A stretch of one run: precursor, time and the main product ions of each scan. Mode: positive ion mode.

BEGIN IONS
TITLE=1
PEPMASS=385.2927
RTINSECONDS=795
81.069 6
95.086 8
105.069 7
123.117 5
136.932 11
385.293 100
END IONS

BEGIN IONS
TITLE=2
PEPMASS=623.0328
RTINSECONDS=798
321.240 47
324.226 45
331.953 24
393.971 37
455.988 24
475.994 37
477.990 41
540.006 77
558.015 28
623.032 100
END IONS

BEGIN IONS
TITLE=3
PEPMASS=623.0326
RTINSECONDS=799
321.241 33
324.226 35
331.953 29
393.971 46
413.977 28
475.994 31
477.989 49
540.006 82
558.016 33
623.031 100
END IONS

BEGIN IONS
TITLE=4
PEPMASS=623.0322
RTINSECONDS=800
321.241 31
324.226 47
331.956 31
393.971 33
413.976 28
475.994 33
477.990 39
540.008 77
558.016 24
623.030 100
END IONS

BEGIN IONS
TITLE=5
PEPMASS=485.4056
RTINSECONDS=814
127.112 26
144.138 14
212.201 100
213.204 16
485.408 5
END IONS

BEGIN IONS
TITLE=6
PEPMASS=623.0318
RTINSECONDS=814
321.241 32
324.227 37
331.955 30
393.971 38
455.988 25
475.994 33
477.989 52
540.007 73
558.017 26
623.031 100
END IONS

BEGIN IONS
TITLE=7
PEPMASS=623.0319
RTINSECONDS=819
324.225 35
331.954 23
393.973 35
413.978 22
455.986 22
475.995 30
477.991 43
540.006 67
558.017 24
623.032 100
END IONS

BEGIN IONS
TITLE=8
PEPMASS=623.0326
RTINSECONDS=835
324.226 39
331.954 27
393.972 41
413.976 22
455.989 29
475.994 31
477.989 38
540.006 88
558.018 24
623.032 100
END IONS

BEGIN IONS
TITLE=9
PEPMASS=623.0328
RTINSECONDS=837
324.226 28
331.954 21
393.970 41
413.978 24
455.988 23
475.994 23
477.991 40
540.006 68
558.018 34
623.031 100
END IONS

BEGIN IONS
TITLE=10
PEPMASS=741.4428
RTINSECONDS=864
212.201 7
283.121 4
338.164 21
356.174 64
357.176 10
395.183 4
486.247 6
596.332 5
668.389 5
741.440 100
END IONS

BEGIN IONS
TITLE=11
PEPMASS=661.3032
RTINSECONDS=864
455.137 21
456.137 5
605.240 11
661.303 100
END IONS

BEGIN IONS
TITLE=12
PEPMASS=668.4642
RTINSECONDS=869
109.101 4
142.026 100
191.180 7
632.441 7
650.453 67
651.457 25
652.459 4
668.463 51
END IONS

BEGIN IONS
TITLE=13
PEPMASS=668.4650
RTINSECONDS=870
109.102 4
125.000 4
142.027 100
191.179 6
632.444 5
650.453 61
651.457 21
652.458 4
668.464 46
END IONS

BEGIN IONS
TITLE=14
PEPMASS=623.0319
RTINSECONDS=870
324.227 35
331.956 26
393.971 36
413.978 28
455.989 27
475.993 29
477.990 39
540.006 76
558.018 27
623.032 100
END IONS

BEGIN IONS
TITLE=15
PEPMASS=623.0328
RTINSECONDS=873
324.226 30
331.954 28
393.970 36
413.977 25
455.988 27
475.995 28
477.989 42
540.007 79
558.015 27
623.031 100
END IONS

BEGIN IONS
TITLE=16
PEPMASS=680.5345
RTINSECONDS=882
115.087 5
231.143 9
350.258 46
350.760 19
351.262 5
353.266 100
354.270 23
515.396 24
515.897 15
516.399 5
END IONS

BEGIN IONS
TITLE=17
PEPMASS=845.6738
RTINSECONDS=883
350.258 100
350.760 37
351.262 10
515.396 48
515.897 31
516.399 10
END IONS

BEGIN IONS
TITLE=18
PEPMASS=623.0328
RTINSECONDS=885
331.954 19
393.972 42
413.979 25
415.973 19
455.988 29
475.994 31
477.989 40
540.006 68
558.018 31
623.031 100
END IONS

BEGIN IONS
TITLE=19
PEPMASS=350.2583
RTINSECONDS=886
131.002 33
149.013 17
239.238 32
295.195 15
313.209 16
313.273 30
314.277 18
331.215 20
335.295 15
350.257 100
END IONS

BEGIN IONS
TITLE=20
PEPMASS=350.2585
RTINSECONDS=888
95.086 13
131.001 33
231.143 13
239.238 25
295.195 16
313.206 19
313.274 22
331.214 18
335.293 13
350.257 100
END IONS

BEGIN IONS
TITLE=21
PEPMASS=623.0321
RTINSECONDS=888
331.954 27
393.971 35
413.978 19
415.973 18
455.990 21
475.994 26
477.990 35
540.007 66
558.017 26
623.032 100
END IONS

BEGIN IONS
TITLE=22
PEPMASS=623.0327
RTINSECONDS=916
324.227 26
331.955 28
393.970 39
413.979 28
455.987 33
475.993 31
477.989 44
540.006 77
558.015 32
623.033 100
END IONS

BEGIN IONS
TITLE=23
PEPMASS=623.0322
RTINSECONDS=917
324.226 27
331.954 22
393.971 36
415.973 20
455.987 25
475.994 27
477.988 35
540.007 66
558.016 24
623.031 100
END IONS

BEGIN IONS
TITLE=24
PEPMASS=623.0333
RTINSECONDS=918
331.954 24
393.971 40
413.977 28
415.974 22
455.989 23
475.993 27
477.988 42
540.007 66
558.017 28
623.031 100
END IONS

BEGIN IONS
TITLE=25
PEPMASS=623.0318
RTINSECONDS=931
324.226 26
331.955 26
393.972 41
413.977 27
455.988 32
475.995 33
477.989 44
540.007 82
558.017 30
623.033 100
END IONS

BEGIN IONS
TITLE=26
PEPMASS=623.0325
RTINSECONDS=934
324.225 21
331.954 24
393.971 47
415.974 21
455.989 26
475.994 28
477.991 37
540.007 66
558.018 26
623.033 100
END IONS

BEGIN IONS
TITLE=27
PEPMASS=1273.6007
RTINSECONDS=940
581.243 15
582.247 4
637.306 100
638.309 34
639.311 7
1273.601 39
END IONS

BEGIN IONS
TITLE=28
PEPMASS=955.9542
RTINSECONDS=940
581.243 31
582.246 9
637.305 100
638.309 36
639.312 8
END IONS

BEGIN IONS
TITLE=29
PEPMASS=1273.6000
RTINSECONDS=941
581.242 14
637.305 100
638.308 33
639.312 7
1273.600 34
END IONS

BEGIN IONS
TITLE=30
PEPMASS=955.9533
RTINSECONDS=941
581.242 32
582.247 10
637.305 100
638.308 38
639.311 8
END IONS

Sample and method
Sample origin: Burkholderia cenocepacia
Mass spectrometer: impact II
Run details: medium: M9 minimal medium; strain: K56-2; genotype: wild type; extract: ethyl acetate; method: positive mode, impact II
Title: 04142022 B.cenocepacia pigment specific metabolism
